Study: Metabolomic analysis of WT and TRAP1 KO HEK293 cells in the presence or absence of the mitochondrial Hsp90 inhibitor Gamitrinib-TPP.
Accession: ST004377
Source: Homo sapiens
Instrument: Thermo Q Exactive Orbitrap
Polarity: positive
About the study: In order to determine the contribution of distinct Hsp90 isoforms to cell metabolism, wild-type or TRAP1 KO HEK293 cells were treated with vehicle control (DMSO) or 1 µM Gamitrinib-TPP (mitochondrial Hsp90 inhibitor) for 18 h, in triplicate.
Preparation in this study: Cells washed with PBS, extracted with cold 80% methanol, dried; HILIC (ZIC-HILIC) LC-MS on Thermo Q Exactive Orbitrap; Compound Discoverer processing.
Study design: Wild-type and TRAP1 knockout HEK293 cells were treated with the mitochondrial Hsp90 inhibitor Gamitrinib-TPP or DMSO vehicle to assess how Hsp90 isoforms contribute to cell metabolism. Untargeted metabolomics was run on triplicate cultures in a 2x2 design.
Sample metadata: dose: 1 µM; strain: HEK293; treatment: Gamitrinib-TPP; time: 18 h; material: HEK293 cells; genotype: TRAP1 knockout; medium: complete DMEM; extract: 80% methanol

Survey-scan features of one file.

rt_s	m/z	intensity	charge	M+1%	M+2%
1295	148.097	3.8e5	-	-	-
1295	203.103	3.5e5	-	-	-
1295	110.071	3.4e5	-	-	-
1295	137.095	3.4e5	-	-	-
1295	155.082	3.4e5	-	-	-
1295	144.065	3.2e5	-	-	-
1295	132.077	3.1e5	-	-	-
1295	132.113	3.0e5	-	-	-
1295	187.108	3.0e5	-	-	-
1295	188.092	2.9e5	-	-	-
1295	169.097	2.8e5	-	-	-
1295	172.108	2.7e5	-	-	-
1295	88.039	2.7e5	-	-	-
1295	171.076	2.7e5	-	-	-
1295	164.092	2.6e5	-	-	-
1295	202.118	2.3e5	-	-	-
1296	84.081	8.3e6	-	-	-
1297	140.082	1.9e6	1	7	8
1297	163.098	1.2e6	-	-	-
1297	149.095	2.3e5	-	-	-
1299	98.071	1.8e7	1	4	-
1299	124.083	1.4e6	-	-	-
1299	124.083	9.9e5	-	-	-
1299	97.063	8.1e5	-	-	-
1299	74.060	7.0e5	-	-	-
1300	104.071	3.4e6	-	-	-
1300	102.055	3.1e6	-	-	-
1300	129.127	2.7e6	-	-	-
1300	87.080	2.4e6	-	-	-
1300	125.082	2.3e6	-	-	-
1300	117.066	1.7e6	-	-	-
1300	120.066	1.6e6	-	-	-
1300	118.050	1.6e6	-	-	-
1300	115.073	6.2e5	-	-	-
1300	115.077	6.0e5	-	-	-
1300	90.055	5.2e5	-	-	-
1300	162.076	4.9e5	-	-	-
1300	146.081	3.2e5	-	-	-
1300	88.039	3.1e5	-	-	-
1300	113.096	2.9e5	1	6	-
1300	131.107	2.5e5	-	-	-
1300	128.107	2.3e5	-	-	-
1301	135.079	8.3e6	1	7	24
1301	149.082	8.0e6	1	7	-
1301	179.093	6.2e6	1	8	-
1301	111.079	5.7e6	1	5	-
1301	176.106	5.6e6	1	10	-
1301	94.053	4.8e6	1	6	11
1301	178.109	3.8e6	1	7	-
1301	161.082	3.0e6	1	9	-
1301	83.060	2.9e6	-	-	-
1301	114.091	2.8e6	-	-	-
1301	112.063	2.6e6	-	-	-
1301	166.109	2.5e6	1	7	11
1301	167.093	2.0e6	1	7	-
1301	126.066	2.0e6	-	-	-
1301	100.039	1.9e6	-	-	-
1301	153.090	1.9e6	-	-	-
1301	72.068	1.6e6	-	-	-
1301	84.056	1.4e6	-	-	-
1301	152.106	1.4e6	-	-	-
1301	202.109	1.3e6	1	12	-
1301	196.119	1.2e6	-	-	-
1301	112.112	1.2e6	-	-	-
1301	115.112	1.1e6	-	-	-
1301	107.060	1.1e6	-	-	-
1301	125.071	9.9e5	-	-	-
1301	153.077	9.3e5	-	-	-
1301	110.071	9.2e5	-	-	-
1301	124.051	7.2e5	-	-	-
1301	134.071	5.9e5	-	-	-
1301	127.112	5.7e5	-	-	-
1301	195.135	5.4e5	-	-	-
1301	102.091	4.5e5	-	-	-
1301	140.058	4.4e5	-	-	-
1301	112.051	3.8e5	-	-	-
1301	197.103	3.6e5	-	-	-
1301	137.132	3.4e5	-	-	-
1301	95.060	3.3e5	-	-	-
1301	127.074	3.2e5	-	-	-
1301	80.049	3.1e5	-	-	-
1301	143.107	2.7e5	-	-	-
1301	239.114	2.5e5	-	-	-
1301	238.130	2.2e5	-	-	-
1302	101.071	2.7e6	1	4	-
1302	371.315	2.3e6	1	23	3
1302	130.050	1.8e6	-	-	-
1302	158.154	1.6e6	1	9	-
1302	89.071	1.1e6	-	-	-
1302	151.098	7.3e5	-	-	-
1302	115.087	4.8e5	-	-	-
1302	99.092	4.3e5	-	-	-
1302	138.066	4.0e5	-	-	-
1302	101.107	3.7e5	-	-	-
1302	113.107	3.6e5	-	-	-
1302	391.284	2.9e5	-	-	-
1302	100.087	2.7e5	-	-	-
1302	163.133	2.6e5	-	-	-
1302	150.103	2.6e5	-	-	-
1302	123.055	2.2e5	-	-	-
1304	85.076	3.6e6	-	-	-
1304	156.077	1.3e6	-	-	-
1304	128.082	1.1e6	-	-	-
1304	136.062	1.0e6	-	-	-
1304	388.342	8.0e5	1	28	-
1304	114.066	7.5e5	-	-	-
1304	127.087	7.1e5	-	-	-
1304	130.159	7.0e5	-	-	-
1304	141.066	5.3e5	-	-	-
1304	143.082	5.3e5	-	-	-
1304	128.045	3.0e5	-	-	-
1304	169.072	2.4e5	-	-	-
1341	87.080	2.4e5	-	-	-
1341	124.087	2.3e5	-	-	-
